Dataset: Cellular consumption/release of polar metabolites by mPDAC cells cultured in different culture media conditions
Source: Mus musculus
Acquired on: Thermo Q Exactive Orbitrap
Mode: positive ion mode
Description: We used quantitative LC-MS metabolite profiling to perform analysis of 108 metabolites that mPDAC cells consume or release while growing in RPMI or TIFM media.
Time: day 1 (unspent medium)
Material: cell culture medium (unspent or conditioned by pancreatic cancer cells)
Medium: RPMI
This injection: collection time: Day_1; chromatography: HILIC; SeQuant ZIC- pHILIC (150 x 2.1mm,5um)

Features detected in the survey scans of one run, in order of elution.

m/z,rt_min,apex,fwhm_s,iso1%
130.061,2.88,5.0e4,19,-
131.118,2.88,4.7e4,8,-
723.509,2.88,4.6e4,27,-
176.092,2.88,4.5e4,40,-
294.207,2.90,1.4e5,23,-
139.051,2.90,6.4e4,37,-
169.098,2.90,5.5e4,16,-
336.312,2.90,4.5e4,35,-
413.108,2.92,1.0e5,14,-
309.116,2.92,5.3e4,7,-
405.200,2.92,4.7e4,38,-
215.095,2.92,4.7e4,16,-
170.129,2.92,4.4e4,30,-
187.061,2.94,4.6e4,11,-
220.150,2.94,4.4e4,12,-
163.076,2.96,4.9e4,38,-
360.181,2.98,4.7e4,35,-
131.071,3.02,6.3e4,22,-
648.463,3.02,5.5e4,36,-
108.068,3.02,5.3e4,39,-
149.102,3.05,1.9e5,19,-
388.255,3.09,4.6e4,30,-
438.437,3.11,1.3e5,10,-
472.442,3.13,6.1e4,11,-
546.429,3.13,4.8e4,25,-
434.245,3.13,4.5e4,23,-
355.285,3.13,4.4e4,11,-
872.770,3.15,5.8e4,36,64
417.219,3.15,4.6e4,8,-
485.273,3.15,4.6e4,16,-
820.678,3.15,4.5e4,11,-
238.200,3.17,4.5e4,30,-
881.756,3.23,4.7e4,29,-
129.071,3.27,6.8e4,13,-
876.801,3.31,1.9e5,24,-
520.510,3.31,1.1e5,34,-
120.056,3.31,4.7e4,34,-
851.788,3.31,4.6e4,17,-
82.048,3.33,4.9e4,40,-
848.770,3.35,7.3e4,36,57
